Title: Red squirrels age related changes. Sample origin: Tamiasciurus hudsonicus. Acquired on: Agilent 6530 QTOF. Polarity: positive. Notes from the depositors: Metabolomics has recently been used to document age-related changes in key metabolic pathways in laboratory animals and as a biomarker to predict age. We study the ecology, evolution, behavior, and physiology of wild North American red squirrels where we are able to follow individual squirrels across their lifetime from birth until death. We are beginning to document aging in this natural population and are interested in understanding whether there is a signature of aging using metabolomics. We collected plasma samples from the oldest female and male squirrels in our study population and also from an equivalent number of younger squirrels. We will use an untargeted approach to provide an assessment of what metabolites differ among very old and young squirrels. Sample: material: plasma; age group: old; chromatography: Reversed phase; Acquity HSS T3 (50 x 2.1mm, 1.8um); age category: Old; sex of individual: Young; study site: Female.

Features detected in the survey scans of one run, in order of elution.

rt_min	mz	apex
18.31	237.147	6.3e3
18.31	267.163	3.0e3
18.31	253.179	2.9e3
18.32	235.135	8.5e3
18.32	315.124	3.6e3
18.33	199.170	6.3e3
18.33	149.060	6.2e3
18.33	111.117	6.1e3
18.33	315.128	2.7e3
18.36	143.959	7.4e3
18.36	140.993	3.2e3
18.37	110.009	4.9e3
18.37	581.309	2.5e3
18.38	497.347	3.5e3
18.38	519.330	3.3e3
18.38	207.138	2.7e3
18.41	223.169	3.5e3
18.41	349.201	2.5e3
18.41	186.985	3.3e3
18.43	139.966	3.4e3
18.46	309.205	7.5e3
18.49	263.163	8.8e3
18.51	241.180	3.2e3
18.52	273.112	4.3e3
18.52	501.267	2.6e3
18.53	462.267	9.9e3
18.53	237.150	4.1e3
18.54	560.264	7.0e3
18.54	570.218	6.3e3
18.55	554.247	1.5e4
18.55	254.085	5.6e3
18.55	297.116	2.5e3
18.56	371.220	8.6e3
18.56	238.112	6.5e3
18.56	516.299	6.0e3
18.56	533.326	5.3e3
18.56	569.213	4.4e3
18.56	297.111	2.7e3
18.56	271.206	2.5e3
18.56	285.103	8.6e3
18.56	335.222	7.6e3
18.56	317.211	5.4e3
18.56	331.227	5.2e3
18.56	295.111	4.4e3
18.57	285.194	2.6e3
18.58	333.205	2.7e3
18.59	415.213	7.1e3
18.59	404.300	5.7e3
18.60	437.201	1.3e4
18.60	432.245	4.0e3
18.60	253.179	2.9e3
18.61	337.201	8.8e3
18.63	315.123	4.3e3
18.64	271.109	5.9e3
18.64	603.352	2.7e3
18.64	661.354	2.7e3
18.66	209.119	8.1e3
18.66	423.290	7.1e3
18.66	675.335	6.6e3
18.67	405.281	5.2e3
18.67	301.216	4.8e3
18.67	181.159	4.4e3
18.67	223.169	4.0e3
18.67	373.230	2.8e3
18.68	199.170	8.2e3
18.68	239.163	7.4e3
18.68	456.333	5.7e3
18.68	263.164	3.2e3
18.70	294.204	3.1e3
18.72	343.225	6.7e3
18.77	237.150	6.7e3
18.79	277.177	3.3e3
18.79	221.153	2.9e3
18.80	371.221	3.2e3
18.82	679.366	3.5e3
18.83	296.220	5.2e3
18.83	228.196	3.0e3
18.83	291.162	2.9e3
18.85	311.220	3.2e3
18.86	351.215	6.9e3
18.86	329.232	2.8e3
18.86	367.246	2.8e3
18.87	357.203	4.7e3
18.88	357.206	4.6e3
18.91	198.185	2.9e3
18.91	358.296	4.5e3
18.91	237.148	3.5e3
18.92	261.147	2.7e3
18.98	355.246	2.9e3
18.99	310.235	2.7e3
19.00	323.221	9.6e3
19.00	301.236	4.8e3
19.00	256.228	2.8e3
19.01	279.159	1.1e4
19.01	580.369	5.5e3
19.01	353.231	4.9e3
19.01	121.097	2.6e3
19.02	209.190	1.2e4
19.02	135.117	8.8e3
19.02	153.127	7.6e3
19.02	244.228	4.0e3
19.03	339.216	3.5e3
19.03	331.239	2.5e3
19.04	144.586	2.9e3
19.07	663.372	2.9e3
19.08	519.329	1.2e4
19.08	479.337	1.0e4
19.08	319.195	4.7e3
19.08	461.326	3.4e3
19.10	437.216	1.2e4
19.11	203.179	4.2e3
19.11	225.184	3.7e3
19.11	227.094	2.8e3
19.11	265.178	9.7e3
19.12	328.232	7.9e3
19.13	113.964	4.5e3
19.13	627.302	3.8e3
19.14	158.010	2.6e3
19.16	343.224	4.3e3
19.18	167.013	7.6e3
19.18	370.295	6.4e3
19.20	301.144	1.0e4
19.21	261.150	3.4e3
19.21	419.207	2.8e3
19.21	365.277	3.7e3
19.22	357.205	6.3e3
19.23	369.204	4.8e3
19.26	337.234	2.8e3
19.26	335.218	2.6e3
19.27	153.128	6.5e3
19.27	295.226	6.1e3
19.27	244.226	3.8e3
19.28	353.231	9.9e3
19.28	209.190	9.9e3
19.28	223.206	8.0e3
19.28	135.117	6.7e3
19.28	277.216	3.3e3
19.28	313.236	2.9e3
19.29	244.228	3.6e3
19.29	121.096	3.0e3
19.31	317.213	3.3e3
19.32	247.170	8.1e3
19.32	287.165	5.6e3
19.34	233.190	7.0e3
19.36	241.181	3.1e3
19.36	281.174	6.9e3
19.36	221.122	3.1e3
19.36	294.206	2.9e3
19.37	299.164	1.0e4
19.38	335.248	3.4e3
19.41	325.235	1.4e4
19.41	285.243	4.5e3
19.43	225.184	2.5e3
19.44	265.178	1.1e4
19.44	243.196	5.2e3
19.45	140.994	3.5e3
19.45	400.306	2.6e3
19.47	435.290	9.7e3
19.47	273.184	4.4e3
19.48	363.244	2.6e3
19.49	129.981	2.9e3
19.50	335.222	4.4e3
19.51	331.189	1.5e4
19.51	140.988	3.5e3
19.52	143.993	4.1e3
19.52	293.209	3.3e3
19.52	309.206	9.6e3
19.52	419.206	3.6e3
19.52	203.179	3.1e3
19.53	235.167	4.3e3
19.54	632.340	3.4e3
19.57	512.335	1.4e4
19.57	158.998	1.3e4
19.57	534.317	3.6e3
19.57	275.647	2.9e3
19.58	359.219	5.6e3
19.58	338.267	4.5e3
19.60	317.218	4.7e3
19.60	123.004	3.3e3
19.61	458.348	7.4e3
19.61	371.221	4.5e3
19.61	661.356	3.9e3
19.61	303.229	3.5e3
19.62	303.160	3.2e3
19.62	343.226	1.1e4
19.62	321.236	3.3e3
19.62	529.315	3.1e3
19.62	304.239	2.9e3
19.63	158.011	2.9e3
19.65	536.336	3.8e3
19.66	333.205	7.2e3
19.66	140.993	3.5e3
19.67	140.989	3.0e3
19.67	275.169	4.1e3
19.67	289.188	2.9e3
19.68	357.205	1.1e4
19.68	317.213	7.0e3
19.68	409.309	2.7e3
19.68	358.207	2.5e3
19.69	565.304	7.7e3
19.69	983.680	3.8e3
19.69	606.336	3.5e3
19.70	318.218	3.1e3
19.72	325.204	2.8e3
19.72	295.226	5.4e3
19.72	293.207	4.5e3
19.72	176.096	2.6e3
19.73	285.222	8.2e3
19.74	255.209	2.7e3
19.75	396.311	6.6e3
19.76	455.315	6.9e3
19.77	437.304	3.7e3
19.78	209.190	2.7e3
19.79	227.201	7.5e3
19.79	479.337	6.1e3
19.79	501.319	3.1e3
19.80	267.194	1.0e4
19.80	297.205	6.4e3
19.80	311.220	4.3e3
19.82	359.230	2.5e3
19.83	325.201	3.0e3
19.84	357.205	5.9e3
19.85	140.988	3.1e3
19.86	221.153	4.7e3
19.86	329.316	4.7e3
19.87	263.163	9.3e3
19.87	241.182	3.6e3
19.90	140.991	3.9e3
19.92	258.280	2.7e3
19.92	305.174	3.3e3
19.92	363.248	2.8e3
19.96	264.128	3.5e3
19.96	321.129	2.8e3
19.96	280.103	2.5e3
19.97	587.358	8.9e3
19.97	291.186	6.3e3
19.97	645.361	6.1e3
19.97	265.180	5.2e3
19.97	311.119	4.8e3
19.97	185.153	3.9e3
19.97	280.100	3.0e3
19.97	301.180	1.0e4
19.97	296.223	8.1e3
19.97	269.214	3.0e3
19.99	337.235	6.6e3
20.01	263.198	3.1e3
20.02	299.122	4.3e3
20.02	252.128	3.6e3
20.02	561.296	2.6e3
20.02	463.342	1.0e4
20.02	526.411	4.7e3
20.02	581.287	4.2e3
20.02	691.444	3.5e3
20.02	744.004	3.2e3
20.02	339.249	3.2e3
20.02	379.249	3.0e3
20.02	357.208	2.9e3
20.02	268.101	2.6e3
20.03	606.333	1.3e4
20.03	445.332	1.1e4
20.03	612.292	5.0e3
20.03	512.395	4.3e3
20.03	597.334	4.3e3
20.03	743.513	3.7e3
20.03	598.324	3.5e3
20.03	351.231	3.0e3
20.03	349.234	2.5e3
20.04	622.303	7.6e3
20.04	331.194	5.5e3
20.04	624.313	3.9e3
20.04	519.310	3.8e3
20.07	281.177	2.9e3
20.08	338.263	3.4e3
20.09	372.312	4.5e3
20.10	330.253	3.8e3
20.11	354.248	8.1e3
20.11	365.231	3.8e3
20.12	323.121	2.6e3
20.12	267.194	7.7e3
20.12	128.988	7.2e3
20.12	227.200	5.3e3
20.14	311.222	9.0e3
20.14	293.211	7.4e3
20.15	464.284	7.5e3
20.15	295.224	4.0e3
20.17	522.287	3.5e3
20.18	432.333	3.7e3
20.19	319.226	2.6e3
20.20	539.356	1.3e4
20.20	344.130	5.9e3
20.20	226.039	5.4e3
20.20	540.356	5.2e3
20.20	71.086	4.3e3
20.20	338.165	4.1e3
20.20	101.060	3.4e3
20.21	184.995	8.3e3
20.21	111.044	7.3e3
20.21	297.143	7.0e3
20.21	354.137	5.4e3
20.21	303.159	4.3e3
20.21	221.154	4.2e3
20.21	356.141	3.0e3
20.22	249.186	1.1e4
20.22	365.137	4.1e3
20.22	57.071	3.2e3
20.22	631.415	2.6e3
20.22	591.384	2.5e3
20.22	301.143	5.1e3
20.22	139.967	3.0e3
20.23	315.232	9.2e3
20.23	301.147	4.8e3
20.23	334.210	4.6e3
20.24	373.236	1.4e4
20.24	140.068	4.1e3
20.24	357.272	2.8e3
20.25	181.159	6.8e3
20.25	635.378	4.7e3
20.25	223.170	3.5e3
20.25	160.580	2.6e3
20.25	325.134	2.5e3
20.26	163.148	3.6e3
20.26	258.208	2.8e3
20.27	625.321	2.7e3
20.27	287.164	2.9e3
20.29	310.235	4.2e3
20.30	267.194	6.4e3
20.30	288.251	2.8e3
20.31	227.200	3.3e3
20.32	291.194	1.2e4
20.32	251.201	1.1e4
20.35	635.377	7.3e3
20.35	577.375	6.7e3
20.36	371.220	8.4e3
20.36	277.182	5.1e3
20.37	307.190	3.2e3
20.38	239.166	1.6e4
20.39	177.104	9.5e3
20.39	353.203	8.5e3
20.40	221.154	6.9e3
20.40	197.617	3.4e3
20.40	369.178	3.1e3
20.40	368.166	3.0e3
20.42	244.228	1.0e4
20.42	267.207	2.5e3
20.43	266.210	1.1e4
20.43	295.190	9.0e3
20.44	255.198	5.0e3
20.45	243.136	5.5e3
20.45	331.191	3.4e3
20.47	317.212	6.4e3
20.47	343.227	5.0e3
20.51	291.194	1.2e4
20.51	405.279	6.0e3
20.52	423.291	9.1e3
20.52	499.304	8.0e3
20.52	269.208	3.8e3
20.52	609.324	2.9e3
20.52	200.201	7.3e3
20.52	289.180	5.2e3
20.52	318.301	3.5e3
20.52	249.183	3.2e3
20.53	421.223	6.9e3
20.53	205.196	3.4e3
20.56	295.226	5.5e3
20.57	335.220	1.2e4
20.58	277.196	3.4e3
20.59	347.256	5.8e3
20.60	391.285	6.1e3
20.60	839.564	3.8e3
20.61	426.322	1.3e4
20.61	224.126	7.5e3
20.61	244.637	4.4e3
20.62	163.076	4.9e3
20.62	589.374	8.6e3
20.62	647.377	6.5e3
20.64	237.152	5.1e3
20.66	329.210	3.5e3
20.67	142.969	4.3e3
20.68	319.227	1.0e4
20.68	359.220	7.0e3
20.70	339.195	4.8e3
20.70	311.220	2.9e3
20.70	339.242	2.6e3
20.71	398.328	3.8e3
20.71	261.221	2.5e3
20.72	300.288	3.5e3
20.72	300.290	3.5e3
20.73	289.156	7.7e3
20.77	333.206	1.2e4
20.80	579.294	5.8e3
20.80	57.071	4.8e3
20.81	149.023	1.3e4
20.81	329.138	2.5e3
20.82	295.227	1.1e4
20.82	277.215	5.1e3
20.82	249.182	3.6e3
20.82	299.202	2.8e3
20.82	269.211	3.3e3
20.83	281.209	6.9e3
20.83	291.195	5.4e3
